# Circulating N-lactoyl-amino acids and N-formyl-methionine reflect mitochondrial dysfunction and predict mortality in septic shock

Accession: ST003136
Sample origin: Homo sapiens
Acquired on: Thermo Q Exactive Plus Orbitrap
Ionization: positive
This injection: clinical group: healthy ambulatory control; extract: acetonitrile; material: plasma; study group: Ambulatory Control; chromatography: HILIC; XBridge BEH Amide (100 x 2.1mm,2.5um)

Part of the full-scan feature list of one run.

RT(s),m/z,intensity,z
135,563.329,4.1e4,-
135,438.321,4.0e4,-
137,116.071,7.2e5,-
137,520.299,2.0e5,-
137,291.195,8.9e4,-
137,520.287,7.0e4,-
137,240.147,6.6e4,-
137,196.060,5.2e4,-
137,209.117,4.5e4,-
138,118.086,5.7e5,-
138,580.409,3.0e5,1
138,423.776,1.3e5,2
138,438.297,9.7e4,-
138,127.087,9.6e4,-
138,504.343,8.4e4,-
138,331.267,5.4e4,-
138,399.346,5.0e4,-
139,578.392,4.1e5,1
139,136.039,4.0e5,-
139,104.107,3.8e5,-
139,508.340,3.7e5,-
139,483.364,2.7e5,-
139,223.152,1.1e5,-
139,163.075,1.0e5,-
139,989.655,1.0e5,1
139,595.158,9.2e4,-
139,496.715,9.2e4,-
139,963.640,6.9e4,-
139,416.337,6.5e4,-
139,530.322,6.4e4,-
139,330.254,5.7e4,-
139,977.655,5.6e4,-
139,130.083,5.0e4,-
139,942.397,4.3e4,-
139,443.356,4.1e4,-
140,554.393,1.2e6,1
140,991.672,9.3e5,1
140,508.376,7.9e5,1
140,169.097,2.4e5,-
140,528.310,2.0e5,1
140,173.078,1.8e5,-
140,124.083,1.7e5,-
140,177.066,1.6e5,-
140,154.050,1.6e5,-
140,384.274,1.6e5,-
140,448.306,1.1e5,-
140,144.982,9.7e4,-
140,495.975,9.1e4,-
140,339.235,8.4e4,-
140,151.061,7.9e4,-
140,392.287,6.5e4,-
140,403.132,6.5e4,-
140,564.307,5.8e4,-
140,540.305,5.6e4,-
140,783.528,5.5e4,-
140,561.315,5.2e4,-
140,464.313,5.2e4,-
140,206.067,4.7e4,-
140,259.177,4.5e4,-
140,124.334,4.3e4,-
140,339.133,4.2e4,-
140,597.286,4.1e4,-
140,376.140,4.0e4,-
141,454.292,1.1e6,1
141,80.049,5.1e5,-
141,386.290,3.9e5,-
141,104.107,3.8e5,-
141,183.113,3.5e5,1
141,558.295,3.3e5,1
141,540.365,2.4e5,1
141,759.529,1.9e5,1
141,251.128,1.5e5,-
141,91.054,1.5e5,-
141,362.254,1.2e5,-
141,412.305,1.1e5,-
141,241.093,9.4e4,-
141,452.277,8.9e4,-
141,997.623,7.7e4,-
141,162.055,7.0e4,-
141,259.097,6.8e4,-
141,492.308,6.2e4,-
141,552.377,5.4e4,-
141,479.203,5.2e4,-
143,482.360,9.1e5,-
143,480.309,8.7e5,1
143,496.370,2.0e5,-
143,327.217,1.8e5,-
143,496.399,1.4e5,-
143,532.337,7.7e4,-
143,157.097,6.3e4,-
143,279.170,6.3e4,-
143,279.101,5.8e4,-
143,440.337,5.5e4,-
143,178.035,5.2e4,-
143,157.975,5.1e4,-
143,410.290,5.1e4,-
143,786.451,4.8e4,-
143,88.316,4.6e4,-
143,124.076,4.2e4,-
143,408.179,4.0e4,-
144,534.295,1.1e6,1
144,175.048,1.8e5,-
144,264.219,1.4e5,-
144,81.045,1.3e5,-
144,202.090,1.2e5,-
144,276.199,8.5e4,-
144,381.275,7.7e4,-
144,98.060,6.4e4,-
144,235.173,6.1e4,-
144,484.365,6.0e4,-
144,973.623,5.0e4,-
144,144.102,4.3e4,-
145,160.097,7.1e5,1
145,264.211,6.4e5,-
145,265.194,4.5e5,-
145,516.306,2.9e5,1
145,338.232,2.9e5,-
145,107.049,2.5e5,-
145,331.111,1.7e5,-
145,104.992,1.6e5,-
145,85.028,1.2e5,-
145,375.137,1.1e5,-
145,142.086,9.0e4,-
145,548.275,8.7e4,-
145,134.081,7.1e4,-
145,361.121,6.6e4,-
145,251.077,5.7e4,-
145,440.277,5.5e4,-
145,106.086,5.0e4,-
145,603.299,4.8e4,-
145,538.350,4.4e4,-
145,417.319,4.0e4,-
146,504.308,3.1e5,1
146,274.183,2.6e5,-
146,264.177,2.4e5,-
146,524.275,2.2e5,1
146,129.066,2.1e5,-
146,182.079,1.1e5,-
146,501.279,9.5e4,-
146,422.181,8.9e4,-
146,264.243,8.8e4,-
146,532.280,8.0e4,-
146,381.204,7.4e4,-
146,201.127,7.3e4,-
146,81.070,7.3e4,-
146,95.024,7.0e4,-
146,112.051,6.9e4,-
146,576.280,5.4e4,-
146,148.097,5.3e4,-
146,564.153,4.3e4,-
146,137.046,3.9e4,-
148,145.097,1.7e5,-
148,109.032,1.2e5,-
148,85.040,6.8e4,-
149,107.049,3.0e5,1
149,121.065,2.2e5,-
149,167.056,1.3e5,-
149,128.071,6.6e4,-
149,120.057,5.9e4,-
149,133.065,5.3e4,-
150,500.276,3.2e5,-
150,490.290,2.8e5,1
150,506.264,1.0e5,-
150,129.102,9.7e4,-
150,99.080,4.4e4,-
150,522.257,4.2e4,-
150,516.248,4.1e4,-
151,264.165,8.2e4,-
151,212.128,6.1e4,-
151,211.020,5.0e4,-
152,476.275,2.5e5,1
152,492.186,9.9e4,-
152,336.216,7.2e4,-
152,497.141,5.0e4,-
152,261.871,4.6e4,-
152,96.044,4.4e4,-
154,312.217,1.0e6,1
154,389.153,5.7e5,1
154,167.079,5.1e5,1
154,302.233,4.5e5,1
154,388.306,1.8e5,1
154,367.108,1.2e5,1
154,387.293,9.8e4,-
154,308.222,7.3e4,-
154,383.083,7.2e4,-
154,383.183,5.6e4,-
154,262.180,5.3e4,-
154,562.348,4.7e4,-
154,234.043,4.5e4,-
154,189.038,4.2e4,-
154,403.186,4.2e4,-
154,183.053,4.1e4,-
155,178.032,8.1e4,-
155,201.110,4.5e4,-
156,102.066,5.1e5,1
156,367.209,3.0e5,1
156,86.096,1.9e5,-
156,330.227,8.5e4,-
156,122.069,4.2e4,-
157,208.154,2.2e5,1
